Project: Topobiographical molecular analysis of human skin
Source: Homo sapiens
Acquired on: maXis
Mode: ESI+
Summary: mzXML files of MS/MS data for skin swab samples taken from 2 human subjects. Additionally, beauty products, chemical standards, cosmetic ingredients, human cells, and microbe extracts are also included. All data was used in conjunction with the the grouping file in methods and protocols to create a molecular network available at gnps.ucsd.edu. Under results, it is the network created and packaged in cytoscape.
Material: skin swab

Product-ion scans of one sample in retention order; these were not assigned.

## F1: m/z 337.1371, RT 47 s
122.027 (21.3)
129.105 (24.7)
130.067 (29.2)
150.060 (25.8)
155.083 (21.3)
156.100 (28.1)
157.085 (25.8)
160.087 (21.3)
161.002 (25.8)
183.031 (24.7)
183.109 (21.3)
183.217 (21.3)
188.143 (25.8)
195.111 (27.0)
207.019 (22.5)
215.130 (24.7)
220.114 (23.6)
226.154 (83.2)
231.113 (24.7)
249.160 (100.0)
255.148 (24.7)
257.115 (22.5)
272.178 (24.7)
306.076 (21.3)
313.030 (25.8)
318.216 (22.5)
335.176 (23.6)
335.229 (28.1)

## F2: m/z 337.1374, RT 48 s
95.026 (75.0)
103.025 (85.7)
129.100 (85.7)
133.096 (89.3)
137.059 (67.8)
150.068 (67.8)
151.071 (96.4)
165.097 (85.7)
175.116 (71.4)
179.003 (67.8)
195.209 (67.8)
214.024 (71.4)
243.092 (92.8)
245.052 (71.4)
249.156 (89.3)
267.984 (67.8)
271.836 (100.0)
272.170 (60.7)
281.009 (71.4)
285.174 (67.8)
285.197 (67.8)
311.218 (75.0)
314.182 (71.4)
335.072 (67.8)

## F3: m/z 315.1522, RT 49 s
98.095 (6.3)
105.034 (43.1)
106.038 (6.6)
106.054 (7.1)
119.082 (6.0)
127.053 (6.0)
148.096 (7.4)
149.059 (100.0)
150.062 (12.9)
154.087 (6.0)
171.033 (6.0)
185.103 (7.4)
195.067 (7.1)
198.997 (7.1)
208.071 (5.8)
211.154 (6.3)
225.961 (6.6)
229.137 (6.9)
230.059 (6.9)
238.102 (6.3)
243.073 (8.5)
253.154 (5.8)
258.079 (6.9)
260.008 (6.6)
271.033 (6.6)
273.027 (7.4)
295.044 (7.1)
313.020 (5.8)

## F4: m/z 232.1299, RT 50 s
93.057 (4.7)
94.066 (6.3)
95.060 (17.1)
98.000 (5.5)
105.033 (4.1)
107.081 (4.1)
108.079 (4.1)
111.059 (4.9)
122.097 (4.3)
123.079 (4.3)
131.078 (4.1)
144.836 (4.3)
146.085 (4.3)
168.056 (5.1)
169.093 (5.1)
171.093 (4.9)
172.088 (4.1)
173.216 (4.9)
174.969 (4.1)
178.997 (4.7)
184.117 (4.5)
186.890 (4.3)
188.118 (100.0)
189.121 (22.0)
213.088 (4.9)
214.101 (4.5)
223.157 (5.3)
230.090 (5.5)

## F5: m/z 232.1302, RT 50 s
93.059 (6.1)
94.066 (16.5)
95.059 (4.7)
107.060 (5.5)
108.081 (4.4)
131.066 (2.2)
137.028 (2.1)
137.066 (2.2)
140.141 (2.4)
144.099 (2.8)
148.063 (2.1)
165.166 (2.1)
170.059 (2.2)
171.874 (2.1)
173.080 (2.2)
186.103 (2.2)
187.963 (2.3)
188.001 (2.8)
188.118 (100.0)
189.119 (14.0)
191.058 (2.1)
191.969 (2.5)
193.125 (2.5)
205.033 (2.2)
213.132 (2.3)
214.095 (4.9)
215.034 (2.3)
230.092 (2.5)

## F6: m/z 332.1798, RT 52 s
97.989 (2.9)
105.034 (35.9)
106.035 (5.2)
107.040 (3.9)
138.092 (2.9)
149.059 (100.0)
150.063 (17.3)
151.068 (2.9)
160.090 (3.1)
183.069 (3.1)
189.085 (5.5)
199.002 (2.9)
203.067 (3.2)
241.022 (4.0)
245.030 (2.9)
258.107 (2.9)
259.079 (3.7)
260.069 (3.1)
262.045 (3.9)
269.105 (3.1)
284.121 (3.2)
314.210 (3.2)
315.145 (3.9)

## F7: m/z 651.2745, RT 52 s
102.053 (5.5)
105.031 (6.6)
132.086 (6.9)
147.099 (6.9)
160.992 (6.6)
164.079 (6.4)
217.021 (6.1)
279.052 (6.1)
282.043 (7.2)
287.175 (6.1)
302.006 (5.5)
306.170 (5.5)
322.965 (6.1)
334.199 (6.6)
336.931 (8.1)
337.105 (100.0)
337.157 (9.8)
337.207 (7.2)
338.052 (5.5)
338.108 (27.7)
339.121 (12.7)
367.127 (5.8)
395.073 (6.9)
418.185 (5.8)
502.069 (5.8)
577.520 (6.9)
599.077 (6.6)
640.825 (6.9)

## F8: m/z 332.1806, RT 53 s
105.033 (36.5)
106.036 (9.9)
115.051 (3.1)
115.108 (4.0)
122.029 (3.4)
130.071 (2.8)
136.078 (3.3)
137.056 (3.0)
147.087 (2.8)
148.806 (4.1)
149.059 (100.0)
150.063 (16.3)
156.050 (4.7)
171.069 (2.8)
183.058 (3.3)
191.149 (3.1)
197.127 (2.8)
218.098 (3.0)
219.135 (2.8)
230.191 (2.7)
249.033 (2.8)
262.119 (3.7)
306.003 (2.7)
315.120 (2.7)
330.223 (3.5)

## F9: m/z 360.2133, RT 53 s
91.120 (5.4)
105.032 (30.5)
105.070 (4.0)
106.039 (3.3)
160.991 (4.0)
163.075 (100.0)
164.079 (19.4)
169.078 (4.0)
172.991 (4.2)
200.182 (3.8)
209.041 (3.5)
219.134 (4.7)
249.146 (5.1)
250.092 (4.2)
260.031 (3.3)
261.099 (4.5)
267.054 (3.7)
267.265 (4.5)
271.118 (4.2)
275.876 (3.7)
298.158 (3.8)
317.153 (3.5)
338.213 (3.5)
340.293 (4.7)
342.038 (3.5)
342.229 (4.4)
353.184 (3.3)
358.189 (6.8)

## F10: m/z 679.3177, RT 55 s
168.009 (7.1)
220.938 (9.0)
252.105 (9.0)
271.819 (9.7)
298.931 (7.1)
337.104 (48.1)
338.103 (25.0)
341.244 (8.2)
348.852 (7.8)
352.986 (9.3)
353.412 (9.0)
365.134 (100.0)
366.141 (63.4)
367.140 (9.7)
368.156 (7.1)
373.032 (7.1)
382.244 (7.8)
409.091 (8.2)
557.246 (7.5)
582.160 (7.1)
606.614 (7.8)
667.790 (10.8)

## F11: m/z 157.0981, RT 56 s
93.045 (89.7)
97.969 (51.7)
106.990 (75.9)
109.032 (65.5)
110.075 (65.5)
116.976 (72.4)
117.935 (72.4)
118.934 (69.0)
126.104 (69.0)
127.023 (100.0)
132.104 (69.0)
137.091 (65.5)
143.971 (69.0)

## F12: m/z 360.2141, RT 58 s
105.033 (26.7)
106.039 (4.8)
123.042 (4.4)
135.048 (4.6)
138.129 (5.5)
139.965 (4.4)
145.908 (4.2)
157.082 (4.6)
159.095 (4.8)
162.086 (6.6)
163.075 (100.0)
164.078 (10.4)
169.021 (4.8)
185.170 (4.6)
199.187 (6.6)
202.108 (5.3)
216.018 (4.2)
224.043 (4.4)
230.062 (4.6)
239.155 (4.6)
261.141 (4.4)
280.113 (4.8)
281.146 (4.6)
284.003 (4.6)
303.078 (5.5)
304.051 (5.5)
330.090 (4.6)
358.211 (9.0)

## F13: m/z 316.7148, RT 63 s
79.109 (2.8)
105.033 (8.8)
112.088 (2.6)
112.966 (2.8)
125.986 (3.3)
129.109 (2.6)
130.092 (2.7)
149.059 (100.0)
150.063 (20.1)
157.083 (6.9)
165.025 (2.8)
177.098 (2.7)
181.084 (2.6)
183.061 (3.0)
191.105 (2.7)
203.099 (2.7)
209.142 (3.1)
210.112 (2.6)
213.163 (2.6)
221.076 (2.8)
245.046 (2.7)
267.152 (2.8)
282.063 (4.0)
297.205 (2.7)
299.678 (4.3)
314.166 (3.9)
314.887 (2.9)
315.172 (4.1)

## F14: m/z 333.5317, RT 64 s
105.033 (18.6)
110.072 (4.1)
116.070 (4.6)
126.059 (4.3)
129.050 (4.1)
130.085 (4.4)
136.092 (3.9)
149.059 (100.0)
150.061 (16.1)
156.072 (3.7)
196.149 (4.1)
199.068 (5.9)
214.166 (4.6)
227.023 (3.9)
246.145 (3.9)
263.098 (4.1)
267.145 (3.9)
279.188 (4.8)
280.123 (3.7)
295.131 (4.6)
298.172 (4.1)
310.114 (4.8)
311.210 (3.7)
314.170 (8.0)
315.121 (21.1)
325.159 (3.9)
327.830 (5.5)
328.167 (5.9)

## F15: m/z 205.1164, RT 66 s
103.053 (2.1)
105.034 (3.6)
105.070 (2.2)
115.054 (11.9)
116.061 (3.3)
117.058 (7.4)
118.064 (13.3)
128.047 (2.1)
130.065 (3.4)
132.080 (7.9)
140.012 (2.0)
140.051 (3.2)
141.092 (3.3)
142.067 (3.9)
143.072 (4.7)
144.080 (8.6)
146.025 (2.4)
146.060 (39.3)
147.064 (8.8)
159.092 (8.9)
170.059 (3.3)
170.095 (2.1)
171.060 (2.2)
181.145 (2.2)
187.096 (3.7)
188.071 (100.0)
189.073 (16.0)
190.078 (2.1)

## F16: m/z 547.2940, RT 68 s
104.986 (3.2)
118.066 (17.7)
130.064 (4.0)
132.084 (3.1)
142.064 (2.9)
144.080 (13.8)
146.061 (18.5)
147.066 (5.1)
159.095 (6.2)
170.055 (5.2)
171.070 (3.4)
188.069 (83.5)
189.074 (15.5)
205.097 (100.0)
206.100 (17.2)
231.169 (3.4)
233.078 (3.1)
261.134 (2.9)
304.155 (3.8)
337.105 (7.4)
338.107 (5.8)
339.106 (3.1)
341.005 (3.7)
364.059 (3.5)
365.126 (3.1)
448.900 (3.2)
526.986 (3.7)
544.882 (3.2)

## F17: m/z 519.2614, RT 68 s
91.056 (4.0)
115.055 (4.2)
117.071 (3.9)
118.064 (4.4)
119.067 (4.2)
121.080 (5.1)
130.065 (4.2)
132.080 (14.4)
142.064 (4.0)
143.072 (5.4)
144.081 (7.2)
145.984 (4.6)
146.059 (61.7)
147.106 (4.4)
159.090 (9.8)
161.098 (4.4)
170.059 (4.6)
188.070 (87.9)
189.074 (12.3)
194.013 (3.9)
205.033 (3.9)
205.096 (100.0)
206.100 (15.1)
207.104 (5.4)
273.971 (3.9)
321.177 (3.9)
338.114 (4.0)
498.484 (4.6)

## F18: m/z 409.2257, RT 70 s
115.055 (5.3)
118.066 (10.8)
119.073 (5.8)
129.057 (5.8)
132.084 (6.3)
142.066 (6.3)
144.078 (9.5)
146.062 (24.3)
156.060 (5.3)
159.092 (10.0)
159.969 (5.3)
160.072 (5.5)
165.143 (6.6)
170.059 (5.5)
188.070 (25.1)
189.077 (11.6)
195.868 (5.3)
197.080 (6.1)
203.998 (5.5)
204.080 (5.5)
205.096 (100.0)
206.100 (4.5)
233.078 (5.0)
251.127 (5.8)
268.108 (6.9)
284.114 (5.0)
327.113 (6.3)

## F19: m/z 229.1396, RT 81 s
91.056 (5.6)
105.034 (7.7)
109.065 (7.1)
116.070 (16.2)
118.087 (41.6)
124.957 (5.9)
127.113 (6.8)
134.044 (5.6)
136.947 (7.1)
138.092 (5.6)
149.058 (22.7)
150.068 (5.6)
155.116 (7.4)
165.992 (8.6)
167.144 (6.8)
169.018 (6.2)
173.130 (5.6)
178.995 (5.3)
179.048 (5.9)
183.113 (100.0)
184.112 (21.8)
186.957 (5.3)
199.064 (5.9)
205.939 (5.9)
211.086 (5.6)
211.098 (9.4)
216.079 (7.7)

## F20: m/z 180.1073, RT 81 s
96.995 (13.3)
107.072 (10.3)
108.083 (11.3)
109.039 (14.9)
111.009 (8.7)
123.028 (10.3)
123.044 (14.4)
127.010 (13.8)
136.076 (9.7)
139.970 (10.8)
141.959 (20.5)
143.105 (45.1)
144.000 (10.3)
153.066 (15.4)
159.037 (11.3)
159.971 (12.8)
161.060 (11.3)
163.135 (9.7)
165.056 (10.3)
165.086 (20.5)
171.083 (100.0)

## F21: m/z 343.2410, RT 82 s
105.032 (14.2)
106.035 (2.4)
114.004 (1.5)
135.045 (1.8)
136.078 (3.5)
143.111 (2.1)
147.099 (1.5)
163.075 (29.3)
164.077 (1.5)
165.084 (1.5)
174.091 (2.4)
180.090 (1.5)
181.078 (1.5)
182.838 (1.5)
182.943 (1.7)
183.099 (100.0)
184.100 (8.2)
184.128 (2.0)
185.104 (2.5)
191.999 (1.6)
193.106 (1.5)
200.013 (1.6)
201.109 (1.7)
221.050 (1.5)
231.001 (1.8)
244.125 (1.5)
285.040 (1.6)
291.189 (1.5)

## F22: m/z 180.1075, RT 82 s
107.091 (18.8)
109.040 (21.8)
117.058 (24.8)
118.044 (26.7)
125.101 (18.8)
127.008 (23.8)
132.008 (19.8)
137.024 (21.8)
139.963 (21.8)
141.953 (19.8)
143.068 (18.8)
143.107 (56.5)
143.837 (20.8)
149.982 (25.7)
155.036 (20.8)
155.080 (18.8)
157.033 (19.8)
159.080 (21.8)
161.012 (20.8)
161.037 (19.8)
162.086 (21.8)
163.130 (21.8)
165.088 (39.6)
170.067 (20.8)
171.086 (100.0)
173.049 (18.8)
174.953 (25.7)
177.956 (21.8)

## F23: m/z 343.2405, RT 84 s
105.034 (6.9)
106.036 (1.5)
143.054 (1.5)
149.948 (1.6)
153.177 (1.5)
156.958 (1.8)
161.959 (1.6)
163.075 (39.4)
164.080 (4.0)
165.085 (3.2)
180.095 (1.9)
181.084 (2.1)
182.961 (2.1)
182.986 (1.7)
183.099 (100.0)
184.101 (12.1)
185.114 (1.6)
223.139 (1.8)
229.119 (1.8)
236.063 (1.8)
261.135 (2.0)
277.901 (1.5)
280.892 (1.5)
298.072 (1.6)
307.169 (1.7)
323.083 (1.5)
323.233 (1.7)
341.260 (2.0)

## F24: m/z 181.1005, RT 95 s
95.068 (28.6)
95.086 (41.4)
97.967 (54.3)
106.034 (30.0)
106.067 (30.0)
113.961 (25.7)
115.001 (34.3)
118.047 (71.5)
119.047 (35.7)
121.102 (27.1)
123.043 (32.9)
134.107 (27.1)
135.047 (58.6)
141.088 (61.4)
141.958 (100.0)
142.953 (31.4)
147.079 (31.4)
151.070 (31.4)
151.114 (28.6)
153.887 (35.7)
155.070 (35.7)
156.137 (27.1)
163.049 (31.4)
163.074 (30.0)
165.089 (68.6)
171.056 (34.3)
179.073 (27.1)

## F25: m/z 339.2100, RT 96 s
105.033 (5.7)
169.106 (5.9)
181.086 (29.2)
182.084 (10.1)
183.099 (8.8)
198.089 (5.2)
221.065 (6.2)
241.090 (5.9)
247.060 (5.2)
251.140 (4.9)
259.118 (5.9)
297.678 (7.8)
300.143 (8.3)
311.063 (6.5)
315.148 (5.9)
321.105 (10.1)
322.119 (6.2)
330.231 (4.9)
336.971 (5.7)
337.040 (5.2)
337.104 (100.0)
337.197 (3.6)

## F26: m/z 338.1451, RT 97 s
133.063 (26.6)
151.095 (17.7)
158.086 (16.1)
165.112 (17.7)
177.053 (16.9)
177.090 (14.5)
178.075 (21.8)
181.082 (100.0)
182.084 (12.1)
183.099 (19.4)
194.975 (16.1)
230.110 (21.0)
258.155 (17.7)
266.109 (18.6)
278.116 (15.3)
295.182 (18.6)
303.129 (16.1)
305.207 (16.1)
320.251 (18.6)
321.063 (16.1)
322.204 (17.7)

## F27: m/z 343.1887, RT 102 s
105.032 (38.5)
106.036 (13.1)
120.082 (7.0)
125.132 (6.7)
125.995 (6.4)
136.078 (7.3)
141.068 (6.7)
149.037 (6.4)
163.075 (100.0)
164.078 (17.4)
179.069 (8.3)
181.050 (5.2)
183.107 (8.6)
187.089 (7.3)
193.084 (6.1)
199.050 (6.7)
205.925 (7.3)
268.053 (5.8)
283.022 (7.0)
284.074 (8.0)
301.160 (6.1)
309.164 (5.5)
341.137 (6.7)

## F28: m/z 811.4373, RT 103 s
78.022 (34.4)
110.072 (65.6)
111.078 (36.1)
125.072 (31.2)
156.082 (39.4)
183.108 (36.1)
193.103 (32.8)
194.091 (39.4)
197.047 (41.0)
211.117 (34.4)
239.113 (78.7)
240.113 (31.2)
258.101 (32.8)
267.105 (100.0)
280.140 (31.2)
305.158 (34.4)
317.064 (31.2)
326.987 (32.8)
357.973 (42.6)
361.892 (36.1)
409.196 (41.0)
490.059 (32.8)
507.864 (32.8)
613.820 (45.9)
661.961 (34.4)
684.016 (39.4)
684.479 (36.1)
696.071 (42.6)

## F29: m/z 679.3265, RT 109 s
202.116 (3.8)
227.026 (3.8)
275.104 (3.8)
333.109 (3.8)
337.105 (50.1)
338.108 (16.4)
355.441 (4.2)
365.136 (100.0)
366.136 (26.5)
367.141 (3.8)
368.172 (4.2)
380.093 (3.8)
433.046 (4.0)
437.198 (4.0)
444.051 (4.5)
455.185 (3.8)
472.653 (3.8)
581.982 (4.2)
590.281 (4.0)
602.561 (3.8)
606.212 (4.0)
620.760 (4.3)
658.471 (5.2)
671.932 (4.2)
675.741 (4.3)
676.501 (4.3)
676.687 (5.5)
677.298 (7.2)

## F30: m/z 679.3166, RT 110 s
110.073 (8.7)
156.080 (7.9)
187.072 (7.6)
194.093 (10.1)
199.081 (9.4)
214.021 (9.7)
257.102 (7.9)
280.932 (7.9)
321.045 (9.4)
321.933 (7.9)
337.103 (50.5)
337.153 (7.9)
338.109 (23.5)
365.137 (100.0)
366.136 (37.5)
515.677 (8.3)
516.553 (8.3)
524.296 (7.6)
537.771 (7.9)
551.258 (9.4)
558.147 (7.9)
599.125 (8.7)
612.229 (8.7)
623.786 (9.4)
629.635 (9.0)
655.943 (9.4)
676.000 (8.7)
677.288 (10.5)

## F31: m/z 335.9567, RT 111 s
110.071 (75.3)
126.062 (34.3)
129.101 (100.0)
145.044 (32.9)
149.054 (50.7)
181.080 (34.3)
186.119 (42.5)
187.102 (35.6)
201.120 (32.9)
206.088 (34.3)
221.103 (35.6)
237.130 (41.1)
242.130 (39.7)
252.128 (54.8)
253.099 (38.4)
254.095 (50.7)
256.134 (37.0)
270.144 (65.8)
280.128 (32.9)
281.896 (32.9)
287.071 (34.3)
325.855 (32.9)
327.170 (32.9)
331.669 (65.8)
331.922 (79.4)
332.182 (47.9)
333.171 (65.8)
334.203 (46.6)

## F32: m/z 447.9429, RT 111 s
100.076 (37.3)
102.055 (52.3)
110.071 (35.8)
110.100 (34.3)
129.103 (100.0)
155.122 (35.8)
169.101 (40.3)
199.070 (47.8)
211.061 (40.3)
217.090 (65.7)
229.116 (35.8)
236.063 (32.8)
246.086 (32.8)
249.155 (32.8)
250.098 (43.3)
292.123 (34.3)
298.110 (40.3)
314.187 (38.8)
330.133 (41.8)
337.110 (40.3)
358.729 (43.3)
397.202 (38.8)
413.207 (35.8)
440.192 (35.8)
441.900 (64.2)
442.213 (35.8)
445.956 (77.6)
446.273 (56.7)

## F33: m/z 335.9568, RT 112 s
93.045 (60.5)
98.107 (73.7)
110.068 (100.0)
122.042 (57.9)
126.055 (63.2)
130.049 (65.8)
149.058 (57.9)
150.061 (86.8)
155.108 (68.4)
181.121 (78.9)
186.124 (60.5)
189.104 (81.6)
198.094 (60.5)
212.146 (73.7)
225.163 (63.2)
241.146 (68.4)
247.142 (57.9)
252.089 (68.4)
275.134 (60.5)
280.128 (63.2)
280.806 (68.4)
285.184 (60.5)
331.672 (86.8)
331.714 (78.9)
331.918 (65.8)
332.174 (63.2)
333.197 (71.1)
334.142 (97.3)

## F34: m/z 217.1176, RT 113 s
97.030 (6.4)
104.051 (6.0)
105.032 (7.2)
110.074 (4.7)
111.082 (4.5)
115.054 (5.3)
117.057 (5.1)
117.075 (5.5)
119.051 (5.3)
125.095 (5.5)
128.067 (6.2)
128.987 (4.7)
130.067 (7.7)
132.081 (4.5)
144.081 (100.0)
145.083 (29.6)
146.064 (5.1)
153.094 (4.7)
155.067 (4.5)
156.963 (4.9)
164.115 (4.5)
177.029 (6.0)
193.078 (5.5)
195.059 (5.3)
199.132 (5.3)
200.069 (5.5)
200.131 (5.1)
210.094 (5.7)

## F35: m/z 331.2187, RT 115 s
105.032 (27.2)
106.036 (9.5)
121.086 (6.8)
127.046 (7.5)
149.058 (100.0)
150.063 (7.8)
153.091 (6.5)
159.067 (8.5)
168.084 (7.8)
171.113 (6.5)
178.070 (8.2)
183.082 (7.8)
195.142 (6.8)
198.055 (6.5)
199.178 (12.2)
200.123 (7.1)
202.088 (7.1)
227.176 (12.9)
229.194 (7.1)
230.125 (6.5)
235.895 (6.8)
242.036 (6.5)
250.173 (6.5)
276.048 (7.1)
305.012 (8.8)
314.171 (7.5)
314.203 (7.8)
315.042 (7.5)

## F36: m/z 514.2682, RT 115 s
110.072 (29.2)
148.062 (68.5)
183.112 (53.9)
199.064 (28.1)
217.085 (34.8)
235.093 (70.8)
239.108 (37.1)
263.056 (31.5)
298.138 (41.6)
330.097 (29.2)
369.152 (29.2)
370.441 (29.2)
373.366 (32.6)
401.150 (37.1)
403.376 (29.2)
437.177 (29.2)
440.696 (47.2)
445.103 (31.5)
470.693 (30.3)
491.697 (31.5)
496.209 (30.3)
505.217 (84.3)
505.710 (100.0)
506.204 (40.5)
508.556 (33.7)
508.956 (33.7)
511.459 (39.3)
512.732 (33.7)

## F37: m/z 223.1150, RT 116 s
96.091 (50.0)
99.011 (47.9)
104.059 (43.8)
116.074 (39.6)
121.038 (43.8)
121.102 (39.6)
130.064 (39.6)
133.102 (47.9)
135.099 (54.2)
145.106 (43.8)
146.020 (50.0)
149.063 (47.9)
149.090 (41.7)
155.021 (52.1)
159.966 (47.9)
160.097 (50.0)
161.090 (41.7)
161.116 (47.9)
167.067 (45.9)
168.112 (56.3)
169.117 (43.8)
172.991 (50.0)
178.097 (50.0)
197.131 (100.0)
205.087 (47.9)
206.088 (87.5)
208.119 (43.8)
221.074 (43.8)

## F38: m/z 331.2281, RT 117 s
95.060 (6.2)
103.052 (7.0)
105.032 (26.3)
111.082 (5.7)
134.065 (6.0)
135.089 (6.0)
149.059 (100.0)
150.064 (23.3)
158.093 (10.3)
164.084 (6.0)
174.115 (6.8)
175.123 (8.1)
179.005 (6.0)
188.069 (10.8)
196.082 (6.0)
197.127 (9.8)
204.066 (7.6)
213.085 (6.0)
229.158 (7.0)
233.087 (5.7)
234.084 (5.7)
251.049 (5.7)
253.116 (6.0)
258.034 (6.2)
272.101 (6.2)
298.145 (6.2)
299.709 (6.8)
311.169 (6.8)

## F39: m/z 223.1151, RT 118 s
77.038 (37.5)
105.030 (62.5)
109.067 (46.4)
116.066 (35.7)
134.942 (37.5)
139.965 (46.4)
141.959 (92.9)
151.074 (44.7)
156.090 (39.3)
160.926 (46.4)
165.099 (37.5)
168.112 (41.1)
171.036 (37.5)
184.106 (44.7)
189.085 (37.5)
194.157 (41.1)
195.075 (42.9)
197.105 (66.1)
197.127 (50.0)
199.022 (41.1)
200.965 (41.1)
203.002 (48.2)
205.082 (100.0)
205.133 (37.5)
206.116 (58.9)
207.093 (44.7)
207.140 (58.9)
221.065 (48.2)

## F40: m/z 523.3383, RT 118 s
105.033 (59.5)
110.070 (57.1)
129.101 (90.5)
139.065 (52.4)
149.059 (52.4)
181.060 (52.4)
225.107 (54.8)
226.156 (100.0)
227.146 (64.3)
269.017 (54.8)
279.840 (69.1)
314.161 (73.8)
338.099 (59.5)
365.137 (78.6)
404.251 (54.8)
408.220 (57.1)
422.159 (69.1)
452.225 (54.8)
468.229 (64.3)
470.568 (64.3)
471.194 (73.8)
480.968 (57.1)
498.489 (54.8)
509.986 (59.5)
512.409 (73.8)
512.566 (59.5)
514.229 (64.3)
515.560 (54.8)

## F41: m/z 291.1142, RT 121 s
111.044 (1.6)
115.054 (2.8)
119.050 (5.0)
123.044 (49.0)
124.047 (6.8)
125.056 (1.6)
127.038 (1.4)
139.039 (100.0)
140.042 (7.8)
147.043 (17.0)
148.048 (1.6)
151.039 (1.9)
153.054 (1.4)
160.054 (1.4)
161.058 (3.1)
163.039 (3.3)
165.053 (21.2)
166.057 (2.6)
169.048 (5.1)
181.045 (2.8)
189.055 (1.8)
205.081 (1.5)
207.065 (16.6)
208.068 (2.3)
233.071 (1.7)
249.075 (5.8)
273.075 (6.0)
289.124 (1.5)

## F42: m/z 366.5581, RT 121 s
102.053 (63.1)
105.033 (68.4)
110.129 (63.1)
124.877 (63.1)
126.055 (71.0)
129.103 (68.4)
132.113 (84.2)
149.061 (73.7)
158.086 (63.1)
167.075 (63.1)
235.078 (79.0)
241.080 (68.4)
245.129 (63.1)
253.098 (100.0)
256.127 (65.8)
270.147 (81.6)
294.793 (79.0)
299.149 (81.6)
308.191 (81.6)
312.215 (65.8)
320.155 (63.1)
321.826 (63.1)
324.113 (65.8)
335.691 (63.1)
345.104 (68.4)
360.852 (97.3)
361.196 (68.4)
361.264 (94.7)

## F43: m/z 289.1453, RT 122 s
109.032 (23.1)
111.089 (25.3)
117.067 (29.7)
123.043 (76.9)
127.037 (23.1)
139.038 (100.0)
140.043 (22.0)
141.056 (23.1)
147.045 (35.2)
157.077 (30.8)
165.053 (48.4)
171.082 (23.1)
174.102 (50.6)
176.054 (23.1)
183.092 (31.9)
184.098 (23.1)
185.108 (44.0)
198.114 (27.5)
207.134 (24.2)
216.028 (23.1)
217.083 (27.5)
225.157 (26.4)
228.052 (42.8)
228.092 (24.2)
230.098 (37.4)
242.999 (22.0)
249.074 (23.1)
252.045 (26.4)

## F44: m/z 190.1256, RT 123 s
99.044 (1.5)
107.085 (1.8)
111.082 (2.2)
111.992 (2.1)
112.981 (2.2)
115.055 (2.3)
118.087 (10.4)
124.040 (1.8)
126.091 (1.6)
129.028 (1.5)
131.009 (1.5)
131.937 (1.7)
138.115 (1.9)
139.049 (1.5)
142.097 (1.6)
144.102 (100.0)
145.015 (1.6)
145.104 (18.4)
146.102 (2.7)
147.939 (1.6)
149.968 (2.2)
156.032 (1.7)
157.090 (1.5)
163.075 (1.8)
170.060 (4.5)
172.097 (1.4)
183.096 (1.5)
188.050 (2.1)

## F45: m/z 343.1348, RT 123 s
105.034 (52.9)
106.031 (8.3)
106.939 (10.8)
109.030 (7.9)
134.008 (9.0)
137.989 (8.6)
163.075 (100.0)
164.078 (35.6)
171.102 (14.0)
172.994 (8.6)
176.123 (9.0)
181.051 (43.5)
182.053 (19.1)
195.091 (9.0)
199.059 (17.6)
207.076 (8.3)
209.099 (9.0)
211.145 (9.4)
267.841 (8.3)
282.113 (8.3)
299.086 (8.3)
309.141 (9.0)
310.180 (9.4)
325.092 (16.2)
325.668 (10.1)
326.092 (8.3)
327.091 (9.7)
327.120 (8.6)

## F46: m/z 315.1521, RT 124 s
105.034 (40.9)
106.035 (5.6)
129.066 (4.9)
144.028 (4.9)
149.060 (100.0)
150.062 (12.5)
156.035 (5.4)
156.080 (4.7)
169.049 (8.3)
179.101 (6.9)
185.948 (5.1)
199.190 (4.9)
200.024 (4.7)
210.083 (4.9)
211.128 (5.9)
219.047 (5.4)
223.100 (5.9)
225.121 (4.9)
226.107 (7.6)
228.148 (4.7)
238.120 (6.1)
268.167 (5.1)
271.089 (5.1)
271.184 (6.1)
278.160 (5.1)
297.081 (4.9)
313.155 (7.1)

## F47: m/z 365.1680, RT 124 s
110.072 (55.6)
121.045 (55.6)
124.990 (61.1)
136.085 (58.3)
139.047 (58.3)
162.058 (58.3)
171.095 (66.7)
181.049 (55.6)
188.113 (58.3)
199.055 (61.1)
200.889 (58.3)
201.044 (61.1)
213.097 (55.6)
227.107 (58.3)
237.127 (55.6)
243.099 (100.0)
244.999 (61.1)
279.086 (69.4)
292.201 (63.9)
295.122 (58.3)
298.148 (66.7)
329.703 (58.3)
331.677 (66.7)
336.037 (61.1)
339.208 (66.7)
346.154 (66.7)
349.157 (58.3)
355.190 (72.2)

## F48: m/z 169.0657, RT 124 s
91.050 (2.2)
93.033 (7.3)
94.036 (2.0)
94.071 (2.2)
101.977 (2.2)
107.085 (4.2)
109.028 (22.9)
109.066 (3.1)
110.034 (6.2)
111.008 (10.9)
112.046 (1.9)
124.018 (3.4)
125.059 (7.6)
126.031 (21.9)
126.063 (3.7)
127.073 (2.7)
137.019 (2.0)
139.041 (3.1)
139.072 (2.1)
141.054 (100.0)
142.058 (9.1)
146.028 (2.2)
148.050 (2.3)
151.040 (13.5)
151.076 (3.4)
152.042 (3.4)
154.027 (3.0)
158.053 (2.2)

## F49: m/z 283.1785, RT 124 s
97.064 (56.8)
110.060 (56.8)
110.950 (56.8)
113.099 (54.1)
116.081 (51.3)
119.052 (62.2)
131.105 (51.3)
135.113 (56.8)
159.137 (64.9)
160.074 (70.3)
177.161 (64.9)
183.077 (67.6)
194.068 (89.2)
205.081 (62.2)
211.113 (51.3)
221.076 (67.6)
225.104 (56.8)
227.074 (62.2)
235.046 (100.0)
247.131 (54.1)
253.085 (62.2)
253.167 (56.8)
261.958 (64.9)
265.105 (59.5)
265.140 (83.8)
266.139 (56.8)
273.017 (75.7)
275.054 (75.7)

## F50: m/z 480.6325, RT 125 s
110.072 (41.4)
129.071 (21.5)
129.100 (100.0)
139.042 (22.4)
159.117 (20.7)
166.200 (20.7)
179.067 (21.5)
187.107 (31.9)
199.072 (37.0)
209.096 (20.7)
227.035 (23.3)
237.138 (35.3)
253.090 (31.9)
289.200 (22.4)
295.141 (21.5)
296.152 (22.4)
313.132 (23.3)
331.143 (59.5)
352.165 (31.9)
361.207 (25.9)
372.100 (22.4)
439.955 (23.3)
474.918 (21.5)
475.238 (24.1)
476.201 (22.4)
478.203 (22.4)
478.232 (23.3)
478.786 (22.4)

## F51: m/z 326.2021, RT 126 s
95.022 (18.7)
95.060 (18.7)
102.053 (18.0)
110.070 (17.3)
123.117 (15.8)
132.065 (18.7)
137.096 (20.1)
138.094 (15.8)
139.051 (17.3)
149.059 (16.6)
156.077 (15.8)
168.085 (28.1)
173.133 (16.6)
179.130 (15.8)
181.051 (16.6)
181.076 (15.8)
207.139 (18.0)
221.133 (20.9)
234.160 (15.8)
251.095 (34.6)
262.161 (15.8)
276.094 (18.7)
280.168 (100.0)
282.183 (16.6)
285.271 (16.6)
306.678 (17.3)
318.677 (20.1)
319.722 (24.5)
